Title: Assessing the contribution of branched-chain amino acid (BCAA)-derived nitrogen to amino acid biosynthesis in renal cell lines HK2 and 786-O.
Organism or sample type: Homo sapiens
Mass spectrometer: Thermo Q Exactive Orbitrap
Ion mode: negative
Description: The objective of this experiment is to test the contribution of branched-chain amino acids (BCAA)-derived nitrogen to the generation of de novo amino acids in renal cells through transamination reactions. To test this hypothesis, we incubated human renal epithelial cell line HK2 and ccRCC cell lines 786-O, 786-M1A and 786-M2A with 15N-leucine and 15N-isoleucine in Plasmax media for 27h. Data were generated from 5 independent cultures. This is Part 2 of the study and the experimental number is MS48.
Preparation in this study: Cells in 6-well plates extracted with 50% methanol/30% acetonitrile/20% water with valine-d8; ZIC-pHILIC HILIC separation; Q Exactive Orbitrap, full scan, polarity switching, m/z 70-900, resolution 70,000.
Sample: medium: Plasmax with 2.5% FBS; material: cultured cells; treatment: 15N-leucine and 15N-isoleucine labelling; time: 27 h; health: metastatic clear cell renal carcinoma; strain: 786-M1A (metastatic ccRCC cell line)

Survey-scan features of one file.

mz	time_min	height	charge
93.045	9.46	2.4e5	-
540.215	9.46	1.5e5	1
262.144	9.46	1.2e5	-
185.081	9.46	1.0e5	-
693.266	9.46	8.0e4	-
136.051	9.46	7.1e4	-
343.062	9.46	6.3e4	-
253.987	9.46	5.8e4	-
125.900	9.48	7.6e5	-
127.897	9.48	3.4e5	-
110.072	9.48	3.2e5	-
134.894	9.48	2.1e5	-
292.071	9.48	1.9e5	-
186.019	9.48	1.5e5	-
341.149	9.48	1.2e5	-
183.081	9.48	1.2e5	-
215.092	9.48	1.1e5	-
131.059	9.48	1.1e5	-
294.178	9.48	1.0e5	-
442.167	9.48	9.3e4	-
78.957	9.48	9.2e4	-
649.302	9.48	7.4e4	-
94.030	9.48	7.1e4	-
154.072	9.48	6.3e4	-
241.091	9.48	6.1e4	-
187.097	9.48	5.4e4	-
239.139	9.50	8.6e5	1
112.051	9.50	3.5e5	-
304.027	9.50	1.8e5	-
134.047	9.50	1.0e5	-
88.043	9.50	1.0e5	-
170.054	9.50	7.0e4	-
144.066	9.50	6.0e4	-
288.048	9.50	5.1e4	-
155.059	9.52	4.4e5	-
381.109	9.52	2.3e5	-
214.044	9.52	2.0e5	-
324.057	9.52	1.8e5	-
192.036	9.52	1.7e5	-
189.076	9.52	1.6e5	-
162.076	9.52	1.6e5	-
271.101	9.52	1.3e5	-
671.284	9.52	8.1e4	-
130.057	9.52	6.1e4	-
76.970	9.54	3.3e5	-
137.035	9.54	2.6e5	-
173.010	9.54	2.2e5	-
277.144	9.54	8.1e4	-
99.081	9.54	7.3e4	-
156.068	9.54	6.1e4	-
227.071	9.54	5.1e4	-
242.079	9.57	4.3e5	-
230.019	9.57	4.1e5	-
289.116	9.57	3.2e5	1
108.012	9.57	2.8e5	-
411.164	9.57	2.8e5	-
93.045	9.57	2.7e5	-
309.131	9.57	2.4e5	-
221.117	9.57	2.1e5	-
316.116	9.57	1.6e5	-
251.960	9.57	1.5e5	-
125.000	9.57	1.4e5	-
409.146	9.57	1.2e5	-
318.079	9.57	9.9e4	-
471.146	9.57	8.6e4	-
269.981	9.57	6.1e4	-
108.056	9.57	5.7e4	-
156.990	9.57	5.3e4	-
352.082	9.57	5.0e4	-
331.113	9.59	5.9e5	1
176.043	9.59	4.5e5	-
428.108	9.59	4.3e5	1
402.077	9.59	2.0e5	-
644.267	9.59	1.7e5	1
78.958	9.59	1.4e5	-
295.102	9.59	1.1e5	-
244.118	9.59	1.0e5	-
215.039	9.59	9.8e4	-
666.248	9.59	9.0e4	-
79.526	9.59	7.0e4	-
103.003	9.59	7.0e4	-
442.123	9.59	6.3e4	-
302.100	9.61	6.4e5	1
340.077	9.61	3.1e5	-
152.995	9.61	2.8e5	-
154.056	9.61	2.5e5	-
154.056	9.61	2.5e5	-
575.197	9.61	2.4e5	1
513.197	9.61	2.2e5	1
213.016	9.61	2.1e5	-
127.076	9.61	1.7e5	-
254.988	9.61	1.5e5	-
466.166	9.61	1.3e5	-
299.100	9.61	8.3e4	-
211.133	9.61	7.2e4	-
728.247	9.61	6.6e4	-
229.082	9.61	5.6e4	-
359.072	9.61	5.4e4	-
169.123	9.61	5.3e4	-
493.128	9.61	5.1e4	-
